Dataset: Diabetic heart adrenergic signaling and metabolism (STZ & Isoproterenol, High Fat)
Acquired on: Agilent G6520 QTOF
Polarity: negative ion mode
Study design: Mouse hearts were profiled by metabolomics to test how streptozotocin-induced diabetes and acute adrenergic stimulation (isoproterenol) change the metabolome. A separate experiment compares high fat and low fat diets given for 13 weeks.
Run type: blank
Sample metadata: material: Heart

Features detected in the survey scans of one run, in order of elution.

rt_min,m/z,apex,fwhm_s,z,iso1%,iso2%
3.38,359.279,5.0e3,9,1,32,-
3.38,264.878,4.6e3,8,-,-,-
3.38,212.078,2.4e3,57,-,-,-
3.38,395.316,2.0e3,8,-,-,-
3.38,451.360,1.9e3,8,-,-,-
3.38,835.513,1.9e3,37,1,84,-
3.38,283.095,1.8e3,7,-,-,-
3.38,819.576,1.8e3,60,-,-,-
3.40,266.875,5.8e3,6,-,-,-
3.40,419.333,3.0e3,14,1,35,-
3.40,218.021,2.4e3,25,-,-,-
3.40,499.340,2.2e3,9,-,-,-
3.40,508.306,2.0e3,8,-,-,-
3.40,509.293,2.0e3,14,-,-,-
3.40,387.307,1.9e3,8,-,-,-
3.40,846.611,1.8e3,65,-,-,-
3.40,268.872,1.8e3,7,-,-,-
3.40,280.966,1.5e3,8,-,-,-
3.40,392.102,1.4e3,9,-,-,-
3.41,507.277,5.5e3,9,-,-,-
3.41,433.346,4.7e3,9,1,31,-
3.41,313.229,4.3e3,8,1,21,-
3.41,121.058,3.5e3,7,-,-,-
3.41,363.195,3.0e3,5,-,-,-
3.41,509.286,2.5e3,10,1,34,-
3.41,440.361,2.0e3,12,-,-,-
3.41,1121.984,1.6e3,10,-,-,-
3.41,451.354,1.5e3,11,-,-,-
3.41,735.269,1.4e3,6,-,-,-
3.43,407.335,4.0e3,14,1,33,-
3.43,137.052,3.5e3,7,-,-,-
3.43,441.104,2.0e3,10,1,40,-
3.43,365.198,1.8e3,7,-,-,-
3.43,757.277,1.6e3,7,-,-,-
3.43,361.294,1.6e3,8,-,-,-
3.45,427.360,3.5e3,13,1,34,-
3.45,308.826,3.0e3,7,-,-,-
3.45,486.290,2.2e3,10,-,-,-
3.45,759.292,2.1e3,6,1,46,-
3.45,447.343,1.9e3,9,-,-,-
3.45,822.571,1.7e3,29,-,-,-
3.45,477.347,1.3e3,9,-,-,-
3.45,483.055,1.3e3,11,-,-,-
3.46,310.824,5.5e3,7,-,-,-
3.46,435.351,3.7e3,4,-,-,-
3.46,413.348,3.6e3,9,-,-,-
3.46,312.822,3.0e3,7,-,-,-
3.46,424.367,2.3e3,14,-,-,-
3.46,389.320,1.9e3,11,-,-,-
3.46,485.291,1.8e3,8,-,-,-
3.46,1119.968,1.7e3,6,-,-,-
3.46,737.303,1.6e3,7,1,46,-
3.48,425.372,4.6e3,7,-,-,-
3.48,335.280,4.3e3,8,1,22,-
3.48,395.332,2.8e3,8,-,-,-
3.48,356.102,2.0e3,6,-,-,-
3.48,485.064,2.0e3,12,-,-,-
3.48,443.095,1.7e3,10,-,-,-
3.48,285.087,1.3e3,9,-,-,-
3.50,211.992,4.6e3,7,-,-,-
3.50,211.015,4.4e3,6,-,-,-
3.50,821.593,2.3e3,72,-,-,-
3.50,139.031,2.0e3,6,-,-,-
3.50,399.334,1.8e3,5,-,-,-
3.50,477.340,1.5e3,7,-,-,-
3.51,229.007,5.2e3,8,-,-,-
3.51,341.244,3.6e3,5,-,-,-
3.51,259.231,2.6e3,9,-,-,-
3.51,377.323,2.1e3,13,-,-,-
3.51,339.279,2.0e3,9,-,-,-
3.51,289.051,1.7e3,7,-,-,-
3.51,453.372,1.5e3,10,-,-,-
3.53,351.308,2.9e3,12,-,-,-
3.53,527.410,2.0e3,15,-,-,-
3.53,124.007,1.7e3,6,-,-,-
3.53,599.209,1.6e3,14,-,-,-
3.53,211.063,1.6e3,7,-,-,-
3.56,293.233,4.1e3,9,-,-,-
3.56,363.305,3.6e3,14,1,35,-
3.56,291.218,2.4e3,8,-,-,-
3.56,607.444,1.4e3,7,-,-,-
3.58,365.223,4.2e3,13,-,-,-
3.58,385.314,2.3e3,14,-,-,-
3.58,298.267,2.1e3,4,-,-,-
3.58,687.388,1.8e3,12,1,57,-
3.58,493.304,1.7e3,8,-,-,-
3.60,339.193,5.8e3,14,-,-,-
3.60,587.478,3.9e3,8,-,-,-
3.60,434.308,2.9e3,10,-,-,-
3.60,317.209,2.5e3,4,-,-,-
3.60,263.224,2.2e3,11,-,-,-
3.60,601.435,1.5e3,8,-,-,-
3.60,492.316,1.3e3,6,-,-,-
3.61,463.308,4.3e3,13,1,39,-
3.61,341.197,3.6e3,4,-,-,-
3.61,776.541,2.9e3,19,1,58,-
3.61,599.421,1.6e3,9,-,-,-
3.61,451.282,1.4e3,8,-,-,-
3.63,361.220,5.1e3,12,1,24,-
3.63,443.286,2.1e3,11,-,-,-
3.63,802.557,1.8e3,14,-,-,-
3.63,225.212,1.6e3,10,-,-,-
3.63,712.476,1.5e3,6,-,-,-
3.65,581.433,5.5e3,9,1,47,-
3.65,244.955,3.3e3,11,-,-,-
3.65,315.195,2.5e3,6,-,-,-
3.65,774.530,2.3e3,11,1,59,-
3.65,432.290,2.2e3,14,-,-,-
3.65,105.028,2.1e3,10,-,-,-
3.65,1067.866,1.9e3,11,1,77,50
3.65,412.959,1.9e3,6,-,-,-
3.65,420.294,1.8e3,9,-,-,-
3.65,376.213,1.7e3,6,-,-,-
3.65,365.126,1.4e3,9,-,-,-
3.66,955.753,5.4e3,14,1,61,-
3.66,106.035,3.2e3,10,-,-,-
3.66,861.513,2.9e3,7,1,72,32
3.66,323.244,2.3e3,6,-,-,-
3.66,1065.852,1.9e3,11,1,76,-
3.66,373.212,1.6e3,9,-,-,-
3.68,953.735,4.5e3,9,1,67,-
3.68,559.449,4.0e3,9,1,43,-
3.68,418.277,1.8e3,11,-,-,-
3.68,555.105,1.4e3,7,-,-,-
3.68,355.171,1.3e3,9,-,-,-
3.70,242.986,3.5e3,7,-,-,-
3.70,161.035,2.6e3,70,-,-,-
3.70,561.462,2.3e3,6,-,-,-
3.70,222.998,2.3e3,5,-,-,-
3.70,979.753,2.0e3,8,1,71,72
3.71,372.294,1.9e3,10,-,-,-
3.71,146.072,1.8e3,15,-,-,-
3.71,151.053,1.6e3,20,-,-,-
3.73,265.204,5.6e3,8,1,26,-
3.73,533.434,5.0e3,7,1,43,-
3.73,929.736,4.9e3,9,1,60,-
3.73,287.010,4.4e3,6,-,-,-
3.73,135.037,3.7e3,9,-,-,-
3.73,237.209,2.9e3,9,-,-,-
3.73,408.291,2.1e3,9,-,-,-
3.73,419.290,2.0e3,9,-,-,-
3.73,425.342,1.8e3,14,-,-,-
3.73,371.267,1.6e3,7,-,-,-
3.73,263.008,1.5e3,7,-,-,-
3.75,467.300,3.0e3,10,1,39,-
3.75,394.277,2.9e3,10,-,-,-
3.75,531.416,2.0e3,6,-,-,-
3.75,481.298,1.9e3,6,-,-,-
3.75,335.204,1.7e3,7,-,-,-
3.75,338.233,1.7e3,6,-,-,-
3.75,165.031,1.3e3,20,-,-,-
3.76,473.330,3.4e3,7,1,31,-
3.76,433.263,2.7e3,4,-,-,-
3.76,661.374,1.6e3,10,1,62,-
3.76,233.002,1.3e3,15,-,-,-
3.78,1174.181,2.8e3,9,1,41,-
3.78,278.906,2.7e3,7,-,-,-
3.78,347.241,2.1e3,9,-,-,-
3.78,286.057,2.0e3,6,-,-,-
3.78,331.245,1.5e3,8,-,-,-
3.80,1093.957,6.0e3,8,1,30,-
3.80,311.145,2.3e3,9,-,-,-
3.80,291.165,1.4e3,12,-,-,-
3.81,353.326,5.7e3,14,1,27,-
3.81,378.085,4.5e3,10,1,29,-
3.81,181.060,4.1e3,60,-,-,-
3.81,333.199,1.6e3,7,-,-,-
3.81,555.318,1.4e3,16,-,-,-
3.83,415.304,2.8e3,10,-,-,-
3.83,132.084,2.2e3,53,-,-,-
3.83,329.235,1.7e3,9,-,-,-
3.83,318.995,1.4e3,11,-,-,-
3.85,345.227,5.4e3,15,1,31,-
3.85,659.488,4.2e3,32,-,-,-
3.85,247.158,4.2e3,10,-,-,-
3.85,269.135,2.7e3,33,-,-,-
3.85,453.339,1.9e3,11,-,-,-
3.85,211.992,1.9e3,5,-,-,-
3.85,582.351,1.6e3,40,-,-,-
3.85,341.288,1.6e3,8,-,-,-
3.85,287.209,1.3e3,9,-,-,-
3.86,588.417,5.2e3,30,1,49,12
3.86,1148.165,3.1e3,9,1,38,-
3.86,323.178,2.4e3,7,-,-,-
3.86,297.126,2.4e3,18,-,-,-
3.86,379.341,2.1e3,19,-,-,-
3.88,342.250,2.8e3,11,-,-,-
3.88,790.556,2.6e3,9,-,-,-
3.88,427.205,2.4e3,11,-,-,-
3.88,366.245,1.8e3,8,-,-,-
3.88,814.489,1.8e3,17,-,-,-
3.88,333.194,1.4e3,4,-,-,-
3.90,108.015,5.0e3,11,-,-,-
3.90,193.080,2.6e3,10,-,-,-
3.91,511.283,2.2e3,11,1,37,-
3.91,660.489,1.9e3,33,-,-,-
3.93,411.168,4.1e3,10,1,27,-
3.93,340.314,2.0e3,22,-,-,-
3.93,804.589,2.0e3,17,1,40,-
3.93,285.092,1.6e3,14,-,-,-
3.94,203.989,2.3e3,7,-,-,-
3.94,830.605,2.1e3,28,-,-,-
3.94,160.948,1.7e3,8,-,-,-
3.94,291.182,1.6e3,11,-,-,-
3.94,124.031,1.5e3,9,-,-,-
3.94,847.611,1.4e3,33,-,-,-
3.94,719.504,1.4e3,26,-,-,-
3.96,509.268,5.8e3,11,1,33,-
3.96,615.435,3.8e3,29,-,-,-
3.98,685.504,6.1e3,29,-,-,-
3.98,745.521,3.4e3,31,1,54,21
3.98,128.062,2.4e3,67,-,-,-
3.98,795.468,2.4e3,20,1,48,-
3.98,767.482,1.6e3,13,-,-,-
3.98,294.127,1.4e3,8,-,-,-
3.99,330.040,3.9e3,10,1,24,-
3.99,229.133,3.3e3,9,-,-,-
3.99,355.190,2.8e3,12,-,-,-
3.99,794.493,2.2e3,14,-,-,-
3.99,157.114,1.9e3,12,-,-,-
3.99,176.029,1.4e3,10,-,-,-
4.01,507.254,4.2e3,12,-,-,-
4.01,483.255,3.1e3,9,1,33,-
4.01,764.496,2.9e3,24,-,-,-
4.01,309.162,2.3e3,8,-,-,-
4.01,443.113,1.5e3,21,-,-,-
4.03,300.191,2.1e3,8,-,-,-
4.03,367.336,2.0e3,16,-,-,-
4.03,313.244,1.4e3,7,-,-,-
4.04,771.537,3.1e3,28,1,55,-
4.04,793.455,3.1e3,21,-,-,-
4.04,146.072,2.0e3,21,-,-,-
4.04,779.423,1.3e3,7,-,-,-
4.04,413.282,1.3e3,5,-,-,-
4.06,243.184,4.0e3,11,1,20,-
4.06,790.527,3.5e3,12,1,51,-
4.06,686.504,3.1e3,30,1,30,-
4.06,221.143,3.0e3,24,-,-,-
4.06,716.484,1.4e3,31,1,42,-
4.08,860.555,1.9e3,36,-,-,-
4.08,836.529,1.9e3,40,-,-,-
4.08,272.114,1.6e3,10,-,-,-
4.08,641.451,1.5e3,26,-,-,-
4.08,776.529,1.3e3,25,-,-,-
4.09,816.589,4.4e3,26,-,-,-
4.09,593.357,1.9e3,12,-,-,-
4.09,318.201,1.9e3,17,-,-,-
4.11,578.348,2.3e3,14,1,31,-
4.11,700.529,1.4e3,17,-,-,-
4.13,738.493,3.7e3,31,-,-,-
4.13,383.274,2.6e3,11,-,-,-
4.13,412.271,2.5e3,11,-,-,-
4.13,411.273,2.4e3,8,-,-,-
4.13,767.506,2.1e3,24,-,-,-
4.13,1033.952,1.6e3,13,-,-,-
4.13,532.279,1.4e3,21,-,-,-
4.13,482.277,1.4e3,12,-,-,-
4.14,135.001,4.3e3,8,-,-,-
4.14,497.103,3.1e3,10,1,30,42
4.14,640.445,2.4e3,31,-,-,-
4.14,817.584,2.3e3,26,-,-,-
4.14,715.467,1.9e3,30,-,-,-
4.14,249.142,1.7e3,10,-,-,-
4.14,654.533,1.7e3,32,-,-,-
4.16,822.570,1.5e3,37,-,-,-
4.16,763.507,1.4e3,35,-,-,-
4.18,239.153,5.1e3,12,-,-,-
4.18,341.143,2.1e3,12,-,-,-
4.18,101.018,2.0e3,69,-,-,-
4.18,95.007,1.9e3,96,-,-,-
4.19,59.010,5.3e3,127,-,-,-
4.19,108.039,3.5e3,14,-,-,-
4.19,218.023,2.8e3,54,-,-,-
4.19,739.478,1.7e3,34,-,-,-
4.19,121.057,1.6e3,6,-,-,-
4.19,176.029,1.5e3,9,-,-,-
4.21,393.357,2.0e3,22,-,-,-
4.21,131.027,1.8e3,39,-,-,-
4.21,189.991,1.6e3,10,-,-,-
4.21,1037.040,1.6e3,63,-,-,-
4.21,285.235,1.4e3,11,-,-,-
4.21,846.612,1.4e3,17,-,-,-
4.23,369.151,3.6e3,14,-,-,-
4.23,766.509,3.3e3,65,-,-,-
4.23,1082.953,3.0e3,8,1,26,-
4.23,285.087,1.6e3,23,-,-,-
4.24,284.082,2.8e3,9,-,-,-
4.24,555.134,2.5e3,40,-,-,-
4.26,297.142,3.3e3,8,-,-,-
4.26,267.151,2.2e3,5,-,-,-
4.26,788.488,2.2e3,24,1,56,-
4.26,327.214,2.1e3,13,-,-,-
4.26,547.148,2.1e3,40,-,-,-
4.26,211.067,1.8e3,12,-,-,-
4.26,812.511,1.6e3,21,1,54,-
4.26,789.486,1.4e3,24,-,-,-
4.26,471.061,1.4e3,29,-,-,-
4.26,839.527,1.3e3,27,-,-,-
4.28,465.267,3.0e3,13,1,35,-
4.28,294.175,2.2e3,11,-,-,-
4.28,864.514,1.7e3,23,1,50,-
4.29,85.024,3.2e3,93,-,-,-
4.29,146.069,2.2e3,7,-,-,-
4.31,143.027,3.4e3,81,-,-,-
4.31,156.055,3.1e3,70,-,-,-
4.31,180.052,1.8e3,8,-,-,-
4.31,236.096,1.4e3,12,-,-,-
4.33,181.061,4.9e3,42,-,-,-
4.33,267.147,1.9e3,5,-,-,-
4.34,209.107,1.8e3,15,-,-,-
4.36,190.038,2.9e3,31,-,-,-
4.36,238.957,1.4e3,8,-,-,-
4.38,215.152,5.2e3,12,-,-,-
4.38,198.064,4.0e3,77,-,-,-
4.38,71.009,2.3e3,62,-,-,-
4.38,172.976,2.2e3,6,-,-,-
4.39,247.031,1.8e3,5,-,-,-
4.39,864.526,1.5e3,7,-,-,-
4.39,258.059,1.4e3,17,-,-,-
4.41,269.207,1.7e3,15,-,-,-
4.43,283.015,5.0e3,46,1,15,-
4.43,232.022,3.0e3,12,-,-,-
4.43,297.126,2.4e3,15,-,-,-
4.43,246.062,1.8e3,26,-,-,-
4.46,255.120,3.1e3,48,-,-,-
4.46,180.048,2.3e3,25,-,-,-
4.46,303.118,1.9e3,24,-,-,-
4.46,175.100,1.9e3,11,-,-,-
4.46,188.125,1.6e3,15,-,-,-
4.46,224.016,1.4e3,9,-,-,-
4.48,222.020,3.4e3,24,-,-,-
4.48,385.165,2.7e3,8,1,27,37
4.48,176.032,1.4e3,26,-,-,-
4.49,249.137,2.9e3,11,-,-,-
4.49,359.207,2.8e3,21,-,-,-
4.49,180.090,2.7e3,13,-,-,-
4.49,372.097,1.8e3,13,-,-,-
4.49,353.215,1.5e3,7,-,-,-
4.51,166.068,1.8e3,14,-,-,-
4.51,146.068,1.7e3,13,-,-,-
4.53,345.121,2.6e3,20,-,-,-
4.53,177.044,1.7e3,11,-,-,-
4.54,118.068,3.0e3,60,-,-,-
4.54,381.357,2.0e3,34,-,-,-
4.56,242.145,2.6e3,9,-,-,-
4.56,241.028,1.7e3,8,-,-,-
4.57,1132.968,2.6e3,8,-,-,-
4.57,377.070,2.5e3,77,-,-,-
4.57,269.948,2.3e3,10,-,-,-
4.59,132.037,4.5e3,10,-,-,-
4.59,163.065,2.9e3,12,-,-,-
4.61,275.988,3.6e3,9,-,-,-
4.61,201.139,3.2e3,11,-,-,-
4.61,486.286,3.0e3,75,-,-,-
4.61,309.165,1.6e3,9,-,-,-
4.61,320.985,1.4e3,28,-,-,-
4.62,265.166,2.4e3,11,1,26,-
4.62,277.002,2.2e3,9,-,-,-
4.62,172.975,2.1e3,19,-,-,-
4.64,390.130,2.0e3,18,-,-,-
4.64,92.922,1.6e3,39,-,-,-
4.64,242.003,1.5e3,9,-,-,-
4.64,465.127,1.5e3,12,-,-,-
4.64,361.085,1.5e3,27,-,-,-
4.66,218.988,2.4e3,12,-,-,-
4.66,318.989,2.3e3,30,-,-,-
4.66,342.132,2.3e3,18,1,34,-
4.66,349.190,2.2e3,27,-,-,-
4.66,124.984,1.4e3,4,-,-,-
4.67,213.138,5.9e3,25,1,17,-
4.67,353.218,2.8e3,21,-,-,-
4.67,375.200,2.3e3,35,1,34,-
4.67,609.351,2.0e3,25,-,-,-
4.67,226.056,1.9e3,27,-,-,-
4.67,573.374,1.6e3,21,-,-,-
4.67,309.264,1.5e3,27,-,-,-
4.67,489.340,1.4e3,10,-,-,-
4.69,173.109,5.0e3,12,1,15,-
4.69,316.243,2.7e3,13,-,-,-
4.69,411.185,2.4e3,13,1,25,-
4.69,253.130,2.1e3,14,-,-,-
4.69,157.005,2.0e3,27,-,-,-
4.69,327.216,2.0e3,34,-,-,-
4.69,280.981,1.8e3,10,-,-,-
4.69,103.049,1.8e3,27,-,-,-
4.69,271.090,1.8e3,61,-,-,-
4.69,337.222,1.8e3,25,-,-,-
4.69,227.986,1.8e3,19,-,-,-
4.69,369.156,1.6e3,7,-,-,-
4.71,441.115,3.4e3,41,1,43,-
4.71,371.181,1.5e3,15,-,-,-
4.71,161.037,1.4e3,11,-,-,-
4.71,422.213,1.3e3,43,-,-,-
4.72,429.141,3.8e3,20,1,29,-
4.72,599.210,2.5e3,44,-,-,-
4.74,207.001,4.6e3,11,-,-,-
4.74,205.077,3.6e3,14,-,-,-
4.74,188.010,2.3e3,23,-,-,-
4.74,243.183,2.1e3,22,-,-,-
4.74,407.148,2.1e3,21,-,-,-
